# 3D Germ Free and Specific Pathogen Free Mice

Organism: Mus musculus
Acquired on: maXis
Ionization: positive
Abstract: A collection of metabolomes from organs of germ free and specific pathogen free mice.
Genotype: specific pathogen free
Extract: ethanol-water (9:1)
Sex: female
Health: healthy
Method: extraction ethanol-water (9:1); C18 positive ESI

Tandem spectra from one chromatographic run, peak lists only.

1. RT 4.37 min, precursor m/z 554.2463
small (up to 15%): 101.070	104.049	110.073	120.083	124.071	141.112	143.117	156.073	158.096	158.837	170.065	210.911	213.154	229.154	243.177	276.143	295.228	324.139	341.174	428.283	434.774	441.176	462.264	508.858	519.243	537.244	546.227
large (over 15%): 129.102	136.077	159.090	187.151	518.230	524.286	536.236	538.791	554.249

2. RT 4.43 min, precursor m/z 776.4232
small (up to 15%): 56.080	101.072	140.869	144.070	161.132	171.113	173.197	183.147	203.110	208.063	216.105	239.081	272.156	312.138	312.226	335.121	402.706	416.168	421.142	480.678	482.289	496.282	519.242	636.409
large (over 15%): 120.079	126.022	213.157	216.962	302.148	337.252	371.261	462.270	463.266	464.265	480.280	481.278

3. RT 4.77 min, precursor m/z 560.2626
small (up to 15%): 129.100	161.132	164.068	175.136	194.117	203.098	212.103	215.147	253.191	269.156	287.132	296.206	308.992	311.201	319.237	347.234	368.188	394.132	427.009	428.143	462.260	463.271	475.254	486.250	498.273	507.760	517.174	525.257	534.192	545.196	555.619	557.258
large (over 15%): 227.139	554.250	558.236	560.263

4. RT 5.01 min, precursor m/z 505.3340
small (up to 15%): 86.096	110.074	116.074	120.085	121.082	140.080	146.091	176.066	177.117	181.081	197.070	199.073	211.148	226.119	226.956	245.044	247.067	260.910	285.252	289.122	304.189	315.847	333.653	347.190	355.262	356.256	367.134	387.221	392.248	396.899	422.837	423.287	447.302	465.151
large (over 15%): 457.245	505.334

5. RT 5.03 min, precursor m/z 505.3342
small (up to 15%): 120.080	145.103	156.071	161.097	164.930	172.069	185.113	201.129	203.067	211.206	216.134	227.145	230.900	256.845	263.134	268.954	269.185	275.032	323.242	327.229	328.114	336.984	341.230	342.844	346.953	387.217	403.022	418.053	437.012	448.106	451.322	467.121	474.241	486.453	500.188
large (over 15%): 505.335

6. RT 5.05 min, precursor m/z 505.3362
small (up to 15%): 84.081	104.053	115.091	128.050	130.092	135.074	141.063	171.071	175.115	176.134	177.048	187.147	189.088	191.141	193.127	201.125	209.122	215.139	216.871	222.122	228.138	229.118	243.115	289.863	295.057	298.159	299.162	303.174	304.155	311.149	316.954	345.976	355.180	426.902	441.343
large (over 15%): 505.336

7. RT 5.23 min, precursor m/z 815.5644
large (over 15%): 108.092	145.055	175.088	184.074	197.126	232.157	234.276	244.869	245.146	245.298	249.193	268.969	271.167	287.108	313.150	318.252	335.238	352.327	353.244	354.249	354.285	355.264	356.106	367.299	371.262	372.266	373.275	389.267	390.271	411.272	525.193	543.281	626.289	637.678	794.805	795.343

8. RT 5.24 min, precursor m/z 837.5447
small (up to 15%): 135.081	136.081	158.066	203.073	215.136	246.171	247.098	261.108	300.126	326.182	341.222	362.163	372.261	379.142	385.006	395.198	417.223	424.175	429.480	498.122	522.281	540.259	611.036	630.405	631.279	671.413	692.227	749.852	835.383
large (over 15%): 429.260	430.267	431.272	432.276	447.163	447.266	448.277

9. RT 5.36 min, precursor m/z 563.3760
small (up to 15%): 138.041	160.119	170.991	227.100	231.089	242.081	246.917	250.938	296.818	336.980	346.974	363.178	372.817	380.704	390.077	402.195	409.154	415.033	422.232	432.993	440.275	450.275	451.059	467.039	484.052	503.192	545.024
large (over 15%): 118.959	120.080	233.149	243.149	243.884	250.164	304.071	325.085	563.378

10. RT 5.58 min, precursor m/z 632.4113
small (up to 15%): 109.099	139.112	162.060	175.151	201.159	223.092	227.025	227.124	245.158	247.142	318.130	337.253	345.924	366.199	389.324	391.287	411.259	419.257	419.296	428.273	429.126	431.766	437.281	446.898	465.250	465.348	466.268	483.268	560.286	606.906
large (over 15%): 353.240	355.265	356.263	373.273	374.277	431.273

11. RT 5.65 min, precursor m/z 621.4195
small (up to 15%): 105.057	107.082	119.083	120.078	123.037	129.080	149.134	158.081	184.073	187.068	198.081	230.045	241.126	249.868	275.090	285.158	342.108	355.697	366.329	402.311	402.961	404.219	406.352	411.203	457.172	495.207	497.199	506.149	516.062	519.283	542.026	554.247	574.110	591.394
large (over 15%): 210.095	621.415

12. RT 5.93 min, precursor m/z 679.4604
small (up to 15%): 107.049	142.989	163.119	179.026	187.076	196.863	200.143	207.135	209.137	216.139	225.124	256.093	271.079	283.063	319.901	346.933	383.135	392.893	414.810	419.235	456.891	467.103	478.840	481.004	486.254	501.299	527.116	535.018	549.008	549.045	560.135	600.327	622.429	646.340	677.323
large (over 15%): 679.460

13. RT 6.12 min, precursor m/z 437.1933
small (up to 15%): 71.011	105.923	129.103	137.082	159.015	159.120	169.984	179.045	183.103	185.946	210.046	216.871	221.151	223.035	237.127	239.010	262.183	262.280	268.911	268.989	291.089	292.325	303.115	306.885	315.226	321.044	331.268	337.199	343.127	359.068	391.140	392.141	419.178	423.054	432.919
large (over 15%): 437.192

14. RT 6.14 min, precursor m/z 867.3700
small (up to 15%): 91.053	176.805	185.123	211.140	294.911	336.123	341.006	384.133	391.815	397.208	415.203	437.192	438.250	451.186	453.046	455.163	456.168	456.815	458.695	487.290	515.232	521.232	551.135	573.120	615.358	677.319	678.950	721.980	759.968	863.407
large (over 15%): 453.167	454.171

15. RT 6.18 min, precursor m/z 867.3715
small (up to 15%): 437.191	455.169	456.172
large (over 15%): 453.168	454.170

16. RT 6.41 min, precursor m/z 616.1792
small (up to 15%): 98.983	133.100	157.066	173.035	197.132	209.100	227.127	253.904	257.247	312.107	342.090	365.003	374.366	377.257	385.217	393.205	415.318	451.331	457.245	473.255	508.061	512.363	517.310	525.225	553.546	559.165	610.733	613.413	614.177	614.275
large (over 15%): 299.255	337.275	439.224	557.161	558.168	616.179

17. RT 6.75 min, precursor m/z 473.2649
small (up to 15%): 95.083	120.963	146.001	147.102	149.097	176.995	188.154	193.156	236.026	249.052	252.926	261.032	290.208	313.276	314.272	324.057	333.304	346.967	354.262	364.983	411.235	412.308	415.446	416.196	416.224	419.190	423.188	424.170	430.255	431.452	434.233	449.194	451.963	468.522
large (over 15%): 415.222	433.232

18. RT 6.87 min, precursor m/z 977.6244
small (up to 15%): 104.107	157.106	277.013	299.334	420.719	436.949	454.279	479.333	480.317	482.257	482.349	484.276	485.272	486.076	495.690	497.344	502.284	518.405	519.337	522.362	526.246	530.317	544.330	544.366	564.228	609.216	623.076	643.036	655.471	698.413	830.012	839.313	901.386	940.011
large (over 15%): 496.340	518.320

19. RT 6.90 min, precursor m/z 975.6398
small (up to 15%): 86.094	184.075	282.346	339.293	340.298	399.220	419.236	439.291	440.318	442.263	454.296	460.269	462.262	478.332	482.231	493.471	495.204	496.199	498.740	500.206	518.329	518.387	519.311	539.316	549.201	560.179	560.302	581.076	607.201	608.157	611.701	670.246	908.760
large (over 15%): 104.107	496.342	497.342

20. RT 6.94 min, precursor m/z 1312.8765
small (up to 15%): 440.303	876.590
large (over 15%): 438.298	439.302	875.588

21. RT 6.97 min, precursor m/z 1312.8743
small (up to 15%): 151.943	267.907	311.758	336.844	347.137	409.752	424.690	439.982	452.288	461.167	480.311	480.350	480.406	481.346	482.351	502.325	518.299	522.358	523.363	544.353	545.356	746.263	830.421	874.980	875.327	875.589	876.585	877.586	1001.671	1043.720	1082.608	1137.541	1183.075
large (over 15%): 438.296	439.301	440.296

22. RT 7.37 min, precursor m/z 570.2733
small (up to 15%): 124.935	132.092	166.024	178.017	178.971	227.106	233.091	234.182	241.083	242.274	244.910	266.014	267.137	273.214	274.975	343.226	429.044	440.709	459.283	466.326	469.215	473.224	483.321	492.190	493.205	495.362	512.272
large (over 15%): 150.055	154.948	184.073	465.238	466.238	483.245	484.249	485.254	570.278

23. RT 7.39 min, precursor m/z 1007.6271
small (up to 15%): 184.067	184.089	198.053	340.888	342.305	421.276	422.271	438.304	465.189	465.309	466.330	482.418	484.329	504.397	505.342	523.362	524.423	525.373	526.382	527.279	529.268	605.491	609.091	689.243	708.778	772.479	803.131	809.566	1004.442	1007.620
large (over 15%): 341.305	464.320	482.323	483.327	524.371	526.285

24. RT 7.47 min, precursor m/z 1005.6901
small (up to 15%): 103.040	104.107	124.999	179.123	190.122	280.085	301.174	365.040	402.024	445.299	465.228	471.798	480.355	480.430	487.277	500.766	506.324	506.367	508.327	524.305	526.373	527.378	528.625	529.438	543.847	547.757	562.336	658.288	659.359	752.463	922.310
large (over 15%): 184.073	524.369	525.376	546.355	547.357

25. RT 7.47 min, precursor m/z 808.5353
small (up to 15%): 85.103	104.111	133.083	184.078	284.158	297.813	327.689	341.303	354.203	383.171	412.256	423.058	451.372	488.289	525.385	525.416	538.395	543.336	543.884	544.348	546.512	547.134	547.464	549.219	564.336	564.591	699.406	737.380	770.333	805.526	806.221
large (over 15%): 487.278	524.378	546.352	547.353	548.380

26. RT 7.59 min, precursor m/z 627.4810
small (up to 15%): 80.948	93.071	111.066	112.025	199.109	213.224	265.139	307.115	314.213	314.933	318.186	321.232	322.234	323.220	325.009	327.239	335.227	341.233	346.267	353.268	360.727	369.229	455.350	487.267	510.298	511.237	511.295	513.295	513.743	519.346	541.285	572.357	591.292
large (over 15%): 323.257	325.233	326.240

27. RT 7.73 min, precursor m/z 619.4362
small (up to 15%): 133.095	133.970	140.975	151.009	167.016	213.157	251.130	255.931	259.060	293.921	301.080	304.921	315.190	322.281	334.154	342.207	353.122	354.068	354.277	360.210	361.683	389.226	391.047	425.051	467.331	477.957	530.389	542.387	558.020	558.377	561.049	561.345	578.333
large (over 15%): 331.213	617.184	619.438

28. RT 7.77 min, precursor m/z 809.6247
small (up to 15%): 95.919	112.028	113.906	140.071	165.112	184.073	185.072	198.921	222.092	353.249	368.226	368.756	390.266	445.143	481.244	482.368	483.370
large (over 15%): 351.251	352.252	481.363

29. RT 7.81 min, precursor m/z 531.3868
small (up to 15%): 115.020	164.937	184.078	199.073	205.094	214.067	229.199	242.044	245.915	247.996	257.116	272.154	280.211	313.242	327.688	330.143	341.314	341.891	343.219	351.242	353.242	361.184	361.210	364.019	374.227	393.059	416.314	426.183	426.339	455.054	485.229	485.308	529.333	529.406
large (over 15%): 531.386

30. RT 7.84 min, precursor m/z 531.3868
small (up to 15%): 82.070	164.932	166.932	178.907	186.175	202.097	213.120	249.910	259.096	259.163	261.132	299.761	313.014	321.248	341.311	341.399	351.254	357.240	365.170	367.167	383.109	387.343	388.196	391.717	393.328	421.184	432.362	453.356	473.290	473.346	486.821	489.351	491.993	529.261	529.366
large (over 15%): 531.387

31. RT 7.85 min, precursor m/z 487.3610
small (up to 15%): 106.971	113.097	120.986	130.103	141.094	161.059	170.116	176.990	185.075	212.868	223.042	237.158	254.896	256.129	282.145	294.679	301.136	311.177	313.179	315.022	323.260	325.268	360.147	376.257	377.102	399.089	406.970	411.865	415.804	419.171	428.222	440.292	448.973	468.347	485.410
large (over 15%): 487.359

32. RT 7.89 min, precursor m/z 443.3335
small (up to 15%): 93.073	95.086	97.101	109.104	111.077	123.116	130.083	133.106	134.097	142.944	153.127	166.139	182.080	183.914	187.111	215.177	217.196	225.160	234.188	269.185	300.198	300.233	333.846	349.182	356.902	371.188	388.893	394.357	406.260	408.250	412.365	441.310	441.352
large (over 15%): 443.334

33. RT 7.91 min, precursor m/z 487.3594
small (up to 15%): 81.029	107.088	143.001	153.073	158.980	164.937	172.074	184.070	185.159	188.034	233.094	247.167	259.093	261.167	292.054	298.245	307.119	310.126	324.276	328.193	341.248	367.191	367.418	367.707	368.192	372.173	380.278	382.308	395.155	411.207	445.248	466.258	470.542
large (over 15%): 135.123	351.242	487.363

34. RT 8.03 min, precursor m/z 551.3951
small (up to 15%): 131.000	134.090	140.067	184.075	197.123	197.165	206.126	209.154	225.046	227.271	239.111	241.089	263.269	264.236	281.064	293.178	311.278	312.668	337.201	338.210	365.161	369.333	374.939	376.272	377.260	382.280	402.275	407.202	452.200	482.793	488.273	549.348
large (over 15%): 149.008	243.143	374.258	374.759

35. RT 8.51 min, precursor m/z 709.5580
small (up to 15%): 208.135	351.008	351.251	355.271	376.276	381.287	707.482
large (over 15%): 353.266	354.269	379.282	380.284

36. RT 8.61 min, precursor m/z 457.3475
small (up to 15%): 109.101	133.124	144.980	165.087	166.980	186.084	190.940	205.117	208.175	213.111	231.147	233.185	245.828	271.178	294.972	325.214	326.157	333.235	335.256	338.196	340.213	341.688	353.226	371.253	375.304	381.026	403.328	436.122	451.363	453.215	455.325	455.397
large (over 15%): 457.349

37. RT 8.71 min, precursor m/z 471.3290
small (up to 15%): 90.004	109.099	123.046	160.910	184.891	206.124	239.951	245.103	251.046	255.210	269.107	296.240	324.293	329.187	333.272	344.812	353.264	355.258	363.174	379.313	403.321	411.260	430.284	447.781	451.288	455.330	463.386	467.787
large (over 15%): 149.134	307.114	471.328

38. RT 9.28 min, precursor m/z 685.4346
small (up to 15%): 87.078	192.046	203.016	226.914	235.178	277.168	282.118	313.189	341.021	377.299	377.982	386.146	395.226	428.160	430.738	463.331	482.908	552.323	597.210	597.312	603.381	606.363	621.419	661.060
large (over 15%): 117.094	177.109	184.885	242.848	338.178	389.260	399.243	427.485	455.309	554.425	578.936	685.437

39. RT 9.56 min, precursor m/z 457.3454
small (up to 15%): 76.932	92.016	109.099	109.114	116.053	122.066	140.105	203.084	220.088	221.231	243.279	302.254	314.270	326.250	355.337	440.322
large (over 15%): 84.088	86.094	93.071	99.029	113.010	138.087	172.078	187.086	207.141	240.269	264.265	281.228	282.230	298.256	298.317	299.254	301.256	339.700	354.334	457.340

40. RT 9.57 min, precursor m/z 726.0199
small (up to 15%): 87.043	89.059	115.073	117.092	118.944	137.106	168.040	175.129	186.126	215.144	229.153	234.176	265.266	273.188	278.205	304.848	311.176	342.773	375.728	377.345	380.235	385.267	465.343	480.921	521.159	554.859	663.448	663.494	667.278	676.186	683.842	685.560	687.439	688.049
large (over 15%): 685.434	686.436
